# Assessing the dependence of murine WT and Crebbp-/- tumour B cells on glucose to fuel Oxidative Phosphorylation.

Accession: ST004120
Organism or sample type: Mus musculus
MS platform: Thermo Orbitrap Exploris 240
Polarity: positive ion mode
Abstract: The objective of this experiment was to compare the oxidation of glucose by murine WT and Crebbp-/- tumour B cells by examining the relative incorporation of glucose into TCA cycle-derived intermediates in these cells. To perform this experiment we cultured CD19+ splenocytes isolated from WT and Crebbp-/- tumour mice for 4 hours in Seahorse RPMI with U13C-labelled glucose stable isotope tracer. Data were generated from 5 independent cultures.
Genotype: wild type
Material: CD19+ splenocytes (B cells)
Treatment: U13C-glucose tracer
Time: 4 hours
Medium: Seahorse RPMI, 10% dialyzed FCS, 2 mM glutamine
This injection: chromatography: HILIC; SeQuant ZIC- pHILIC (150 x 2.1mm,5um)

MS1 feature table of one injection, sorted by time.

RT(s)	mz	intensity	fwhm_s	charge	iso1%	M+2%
150	223.169	8.1e4	19	-	-	-
150	258.153	7.5e4	28	-	-	-
150	117.066	6.1e4	8	-	-	-
150	759.223	6.0e4	25	-	-	-
150	251.201	5.4e4	41	-	-	-
150	239.164	5.3e4	53	-	-	-
150	265.107	4.8e4	21	-	-	-
150	680.481	4.3e4	32	-	-	-
150	269.175	4.2e4	23	-	-	-
151	250.209	8.5e4	28	-	-	-
151	197.154	7.3e4	37	-	-	-
151	316.069	5.9e4	39	-	-	-
151	267.232	5.2e4	40	-	-	-
151	311.258	4.4e4	32	-	-	-
152	536.166	6.7e5	18	-	-	-
152	228.196	5.8e5	49	1	15	-
152	172.072	2.2e5	12	-	-	-
152	438.379	1.7e5	28	-	-	-
152	255.196	1.2e5	45	-	-	-
152	612.181	1.1e5	29	-	-	-
152	162.105	1.1e5	8	-	-	-
152	312.326	1.0e5	36	-	-	-
152	163.114	9.1e4	8	-	-	-
152	468.390	8.3e4	22	-	-	-
152	243.149	7.1e4	30	-	-	-
152	336.311	6.5e4	20	-	-	-
152	289.139	6.5e4	27	-	-	-
152	165.102	1.8e5	22	-	-	-
152	297.160	1.7e5	29	-	-	-
152	538.162	1.7e5	20	1	37	-
152	146.084	1.6e5	9	-	-	-
152	239.149	1.3e5	15	-	-	-
152	251.103	1.3e5	28	-	-	-
152	685.204	1.3e5	34	-	-	-
152	332.149	1.2e5	59	-	-	-
152	215.128	9.6e4	13	-	-	-
152	758.222	8.8e4	37	-	-	-
152	238.092	8.0e4	21	-	-	-
152	308.197	7.1e4	23	-	-	-
152	148.088	5.7e4	7	-	-	-
152	225.185	5.4e4	87	-	-	-
152	410.218	4.5e4	23	-	-	-
152	298.274	4.1e4	15	-	-	-
152	94.065	3.9e4	6	-	-	-
153	123.092	6.2e5	12	-	-	-
153	249.206	6.0e5	24	-	-	-
153	288.144	1.9e5	19	-	-	-
153	388.197	1.9e5	10	1	31	-
153	611.185	1.6e5	21	-	-	-
153	227.164	1.5e5	34	-	-	-
153	350.327	1.4e5	31	-	-	-
153	266.233	1.1e5	24	-	-	-
153	482.405	1.1e5	30	1	30	-
153	161.111	1.1e5	6	-	-	-
153	82.053	9.8e4	45	-	-	-
153	198.128	9.0e4	20	-	-	-
153	208.170	7.8e4	20	-	-	-
153	251.091	6.7e4	34	-	-	-
153	496.421	6.2e4	28	-	-	-
153	309.227	5.8e4	24	-	-	-
153	133.079	5.7e4	89	-	-	-
153	78.175	5.1e4	9	-	-	-
153	785.654	5.0e4	13	-	-	-
153	279.093	4.8e4	34	-	-	-
153	273.144	4.6e4	16	-	-	-
153	764.523	4.3e4	20	-	-	-
153	361.176	4.1e4	25	-	-	-
154	813.685	8.4e5	16	1	50	17
154	257.150	5.5e5	118	-	-	-
154	811.669	4.0e5	19	1	52	-
154	193.134	3.8e5	12	-	-	-
154	174.128	2.4e5	13	-	-	-
154	336.181	2.3e5	15	-	-	-
154	332.186	2.1e5	30	-	-	-
154	370.234	1.3e5	43	-	-	-
154	380.337	9.3e4	21	-	-	-
154	408.369	8.4e4	22	-	-	-
154	701.560	7.4e4	9	-	-	-
154	286.238	7.0e4	58	-	-	-
154	420.332	6.9e4	19	-	-	-
154	364.342	6.7e4	31	-	-	-
154	207.149	6.7e4	16	-	-	-
154	731.607	6.5e4	10	-	-	-
154	405.223	6.2e4	18	-	-	-
154	570.458	6.2e4	33	-	-	-
154	134.097	5.9e4	12	-	-	-
154	191.154	5.1e4	6	-	-	-
154	361.212	5.0e4	14	-	-	-
154	439.382	4.7e4	17	-	-	-
154	179.064	4.6e4	21	-	-	-
154	689.560	4.2e4	5	-	-	-
155	103.087	8.5e5	6	-	-	-
155	101.071	6.3e5	4	-	-	-
155	178.159	5.1e5	20	-	-	-
155	110.071	4.9e5	10	-	-	-
155	195.123	3.8e5	13	-	-	-
155	537.166	3.2e5	14	-	-	-
155	221.170	2.4e5	7	-	-	-
155	684.203	2.3e5	23	-	-	-
155	83.060	2.3e5	25	-	-	-
155	97.076	1.9e5	6	-	-	-
155	86.097	1.7e5	23	-	-	-
155	265.118	1.6e5	20	-	-	-
155	170.096	1.5e5	11	-	-	-
155	126.103	1.3e5	11	-	-	-
155	232.112	1.2e5	27	-	-	-
155	144.982	1.2e5	42	-	-	-
155	526.432	1.1e5	20	-	-	-
155	111.055	1.0e5	13	-	-	-
155	686.201	8.8e4	25	-	-	-
155	189.139	8.7e4	13	-	-	-
155	258.206	8.2e4	19	-	-	-
155	229.143	8.0e4	25	-	-	-
155	283.227	7.8e4	34	-	-	-
155	149.060	7.7e4	58	-	-	-
155	251.185	7.7e4	20	-	-	-
155	195.149	7.3e4	13	-	-	-
155	109.076	6.8e4	31	-	-	-
155	512.416	6.2e4	38	-	-	-
155	117.102	6.2e4	37	-	-	-
155	243.159	6.0e4	29	-	-	-
155	295.227	5.8e4	40	-	-	-
155	214.180	5.2e4	21	-	-	-
155	283.190	4.9e4	19	-	-	-
156	226.180	8.3e5	5	-	-	-
156	313.176	8.3e5	13	1	20	-
156	735.459	7.1e5	4	1	41	-
156	168.123	5.3e5	4	-	-	-
156	438.298	3.3e5	4	-	-	-
156	240.171	3.0e5	6	-	-	-
156	538.387	2.9e5	6	1	25	-
156	508.376	2.8e5	5	-	-	-
156	466.329	2.5e5	5	-	-	-
156	110.060	2.3e5	6	-	-	-
156	394.353	1.6e5	32	-	-	-
156	162.128	1.5e5	6	-	-	-
156	550.367	1.4e5	4	-	-	-
156	428.374	1.3e5	7	-	-	-
156	602.349	1.2e5	5	-	-	-
156	254.150	1.2e5	6	-	-	-
156	212.143	1.1e5	25	-	-	-
156	424.364	1.0e5	25	-	-	-
156	331.202	9.9e4	26	-	-	-
156	452.395	9.4e4	22	-	-	-
156	197.117	9.0e4	15	-	-	-
156	318.170	8.6e4	15	-	-	-
156	225.148	8.5e4	49	-	-	-
156	366.211	8.4e4	44	-	-	-
156	211.133	8.1e4	22	-	-	-
156	492.187	7.5e4	19	-	-	-
156	513.394	6.3e4	7	-	-	-
156	230.118	6.3e4	22	-	-	-
156	265.216	5.3e4	31	-	-	-
156	179.118	4.8e4	11	-	-	-
156	278.139	4.7e4	8	-	-	-
156	223.133	4.0e4	24	-	-	-
157	187.108	9.2e5	4	-	-	-
157	518.322	8.9e5	4	1	33	-
157	344.280	8.9e5	3	-	-	-
157	546.353	8.6e5	5	1	26	-
157	707.428	8.5e5	4	1	43	-
157	454.293	6.9e5	4	-	-	-
157	202.180	6.5e5	3	-	-	-
157	416.337	6.3e5	3	-	-	-
157	304.312	6.0e5	4	-	-	-
157	214.253	5.2e5	3	-	-	-
157	237.123	5.2e5	3	-	-	-
157	232.118	5.1e5	3	-	-	-
157	306.181	4.3e5	3	-	-	-
157	510.392	4.2e5	4	-	-	-
157	201.112	3.8e5	4	-	-	-
157	398.327	3.7e5	5	-	-	-
157	251.139	3.7e5	4	-	-	-
157	183.102	3.6e5	4	-	-	-
157	244.133	3.5e5	5	-	-	-
157	202.107	3.3e5	4	-	-	-
157	480.345	3.1e5	5	-	-	-
157	212.164	2.9e5	4	-	-	-
157	134.081	2.6e5	3	-	-	-
157	399.213	2.6e5	4	-	-	-
157	544.340	2.5e5	3	-	-	-
157	126.091	2.5e5	5	-	-	-
157	392.192	2.4e5	5	-	-	-
157	226.107	2.4e5	5	-	-	-
157	371.327	2.3e5	4	-	-	-
157	384.221	2.3e5	45	-	-	-
157	256.166	2.2e5	7	-	-	-
157	210.113	2.1e5	6	-	-	-
157	180.102	2.1e5	6	-	-	-
157	242.284	2.1e5	3	-	-	-
157	230.175	2.1e5	4	-	-	-
157	286.201	2.0e5	12	-	-	-
157	295.165	1.9e5	5	-	-	-
157	244.118	1.9e5	6	-	-	-
157	227.139	1.9e5	4	-	-	-
157	574.318	1.8e5	4	-	-	-
157	300.144	1.8e5	4	-	-	-
157	213.149	1.7e5	22	-	-	-
157	224.092	1.6e5	3	-	-	-
157	199.133	1.6e5	5	-	-	-
157	268.154	1.6e5	5	-	-	-
157	246.134	1.6e5	4	-	-	-
157	370.186	1.5e5	12	-	-	-
157	196.097	1.4e5	6	-	-	-
157	184.097	1.4e5	6	-	-	-
157	181.134	1.4e5	11	-	-	-
157	182.118	1.4e5	3	-	-	-
157	216.159	1.3e5	5	-	-	-
157	284.295	1.3e5	5	-	-	-
157	272.113	1.3e5	6	-	-	-
157	421.234	1.2e5	12	-	-	-
157	320.170	1.2e5	6	-	-	-
157	217.107	1.2e5	6	-	-	-
157	294.134	1.2e5	13	-	-	-
157	195.138	1.1e5	39	-	-	-
157	227.128	1.1e5	6	-	-	-
157	200.128	1.1e5	8	-	-	-
157	199.097	1.1e5	8	-	-	-
157	298.164	1.1e5	6	-	-	-
157	314.269	1.1e5	27	-	-	-
157	340.358	1.0e5	7	-	-	-
157	270.134	9.7e4	5	-	-	-
157	314.233	9.3e4	7	-	-	-
157	299.160	9.0e4	15	-	-	-
157	296.149	8.6e4	4	-	-	-
157	225.112	8.0e4	10	-	-	-
157	283.165	7.8e4	23	-	-	-
157	207.113	7.5e4	8	-	-	-
157	136.076	7.2e4	6	-	-	-
157	226.993	7.0e4	8	-	-	-
157	186.112	7.0e4	5	-	-	-
158	188.092	7.3e5	6	-	-	-
158	304.212	7.1e5	4	-	-	-
158	86.060	4.0e5	215	-	-	-
158	261.121	3.6e5	6	-	-	-
158	113.071	3.0e5	6	-	-	-
158	316.285	2.8e5	4	-	-	-
158	198.112	2.7e5	4	-	-	-
158	336.148	2.4e5	3	-	-	-
158	342.202	2.3e5	7	-	-	-
158	225.123	2.3e5	5	-	-	-
158	167.086	2.2e5	3	-	-	-
158	203.139	1.9e5	3	-	-	-
158	224.128	1.8e5	5	-	-	-
158	272.186	1.7e5	5	-	-	-
158	170.118	1.7e5	4	-	-	-
158	112.076	1.7e5	6	-	-	-
158	139.050	1.6e5	3	-	-	-
158	422.185	1.6e5	5	-	-	-
158	298.347	1.5e5	6	-	-	-
158	142.086	1.5e5	5	-	-	-
158	130.086	1.3e5	11	-	-	-
158	240.123	1.3e5	6	-	-	-
158	331.186	1.2e5	5	-	-	-
158	168.066	1.2e5	6	-	-	-
158	258.170	1.2e5	7	-	-	-
158	506.205	1.1e5	10	-	-	-
158	140.071	1.1e5	4	-	-	-
158	167.118	1.1e5	7	-	-	-
158	353.207	1.1e5	136	-	-	-
158	216.123	1.1e5	6	-	-	-
158	286.311	9.8e4	4	-	-	-
158	125.071	9.3e4	6	-	-	-
158	182.081	9.0e4	5	-	-	-
158	169.097	8.7e4	7	-	-	-
158	244.154	6.7e4	30	-	-	-
158	227.103	6.0e4	25	-	-	-
158	374.181	5.7e4	25	-	-	-
158	79.029	4.8e4	62	-	-	-
159	186.222	8.3e4	26	-	-	-
160	315.301	3.0e5	7	-	-	-
160	229.061	9.5e4	6	-	-	-
160	168.113	5.2e4	15	-	-	-
161	246.170	6.9e5	6	1	14	-
161	261.160	1.0e5	9	-	-	-
161	440.149	9.5e4	6	-	-	-
162	170.081	4.9e5	6	-	-	-
162	150.113	9.4e4	7	-	-	-
162	430.389	6.0e4	8	-	-	-
163	280.121	2.6e5	11	1	16	-
164	95.061	9.6e5	9	-	-	-
164	194.085	7.8e5	8	-	-	-
164	212.138	4.5e4	21	-	-	-
164	194.118	8.5e5	9	-	-	-
164	128.071	5.1e4	24	-	-	-
164	536.141	4.2e4	20	-	-	-
165	550.709	8.5e4	22	-	-	-
165	657.256	5.4e4	25	-	-	-
165	118.123	4.3e4	6	-	-	-
166	194.085	7.7e5	19	-	-	-
166	421.174	5.1e4	22	-	-	-
166	279.232	3.9e4	93	-	-	-
167	250.051	4.0e5	74	-	-	-
168	95.061	9.4e5	5	-	-	-
168	461.139	5.6e4	30	-	-	-
169	194.118	8.7e5	14	-	-	-
169	290.123	2.0e5	289	-	-	-
169	256.059	7.7e4	46	-	-	-
169	152.047	6.7e4	34	-	-	-
169	182.190	5.9e4	52	-	-	-
169	166.975	5.4e4	47	-	-	-
169	340.619	4.4e4	21	-	-	-
170	212.088	2.6e5	31	-	-	-
170	251.054	4.0e4	26	-	-	-
171	305.303	8.9e5	22	1	13	-
171	467.147	5.3e4	56	-	-	-
171	323.175	4.7e4	24	-	-	-
172	212.033	7.4e4	38	-	-	-
173	339.621	2.5e5	29	2	28	-
173	402.358	7.5e4	18	-	-	-
174	656.253	2.0e5	26	-	-	-
174	180.065	1.9e5	11	-	-	-
175	221.121	1.6e5	9	-	-	-
175	405.190	4.5e4	53	-	-	-
175	89.071	4.2e4	73	-	-	-
176	453.188	4.7e4	8	-	-	-
177	242.100	1.3e5	11	-	-	-
177	216.066	5.6e4	32	-	-	-
177	551.210	4.3e4	18	-	-	-
178	212.090	2.4e5	20	-	-	-
179	445.667	7.7e4	19	-	-	-
179	634.271	4.5e4	22	-	-	-
179	150.113	1.3e5	14	-	-	-
182	317.154	3.9e4	34	-	-	-
183	179.126	6.7e4	49	-	-	-
185	212.108	4.5e4	12	-	-	-
185	100.078	4.1e4	16	-	-	-
186	255.159	4.1e4	79	-	-	-
187	103.087	7.0e5	6	-	-	-
187	124.087	3.5e5	4	-	-	-
187	484.209	1.9e5	11	1	28	-
187	101.071	1.6e5	6	-	-	-
187	272.117	7.2e4	10	-	-	-
187	425.188	4.6e4	89	-	-	-
188	479.192	7.7e5	11	1	20	7
188	273.121	6.4e5	11	1	19	7
188	276.181	3.7e5	12	1	16	-
188	401.102	1.4e5	10	-	-	-
188	211.997	6.5e4	9	-	-	-
188	612.190	4.8e4	8	-	-	-
189	423.084	7.2e4	10	-	-	-
189	87.055	5.7e4	34	-	-	-
189	140.082	5.2e4	13	-	-	-
190	215.094	1.1e5	7	-	-	-
190	182.084	6.3e4	16	-	-	-
190	271.114	4.9e4	7	-	-	-
191	634.172	7.0e4	11	-	-	-
191	269.101	3.9e4	11	-	-	-
193	194.118	8.3e5	9	-	-	-
193	98.071	4.6e5	4	-	-	-
193	103.087	4.5e5	4	-	-	-
193	124.087	2.2e5	5	-	-	-
194	157.170	9.1e4	41	-	-	-
194	243.159	4.0e4	79	-	-	-
195	238.092	5.7e4	78	-	-	-
195	512.416	4.7e4	30	-	-	-
196	112.087	8.8e5	14	-	-	-
196	496.340	1.9e5	7	-	-	-
196	267.195	4.6e4	127	-	-	-
197	194.118	9.0e5	57	-	-	-
197	527.157	4.4e4	194	-	-	-
198	178.123	3.7e5	74	-	-	-
198	136.062	1.5e5	12	-	-	-
198	102.091	5.9e4	46	-	-	-
200	211.169	6.9e4	216	-	-	-
203	210.134	4.6e4	9	-	-	-
203	313.237	4.4e4	6	-	-	-
205	194.085	7.4e5	19	-	-	-
205	309.181	4.1e4	40	-	-	-
206	212.088	2.4e5	28	-	-	-
206	325.154	4.0e4	6	-	-	-
207	228.232	4.2e4	30	-	-	-
208	114.066	1.9e5	10	-	-	-
211	536.141	4.7e4	47	-	-	-
211	166.072	7.3e4	10	-	-	-
212	241.155	3.6e5	265	-	-	-
213	98.071	5.8e5	3	-	-	-
213	101.071	1.8e5	4	-	-	-
213	230.139	4.0e4	35	-	-	-
214	103.087	7.7e5	3	-	-	-
214	124.087	2.2e5	3	-	-	-
214	126.103	8.5e4	5	-	-	-
214	87.055	6.0e4	8	-	-	-
214	212.052	5.0e4	62	-	-	-
215	175.133	4.1e4	12	-	-	-
216	167.091	4.2e4	8	-	-	-
217	189.073	1.9e5	14	-	-	-
218	212.089	2.2e5	36	-	-	-
218	120.081	9.0e4	12	-	-	-
218	229.155	8.8e4	19	-	-	-
218	328.202	4.1e4	67	-	-	-
218	167.118	4.0e4	40	-	-	-
219	166.086	7.6e5	11	1	9	-
219	316.069	7.6e4	175	-	-	-
219	614.484	3.9e4	31	-	-	-
220	194.085	7.1e5	12	-	-	-
220	421.233	4.6e4	149	-	-	-
220	304.175	4.1e4	140	-	-	-
223	107.967	4.1e4	8	-	-	-
224	319.055	1.3e5	10	-	-	-
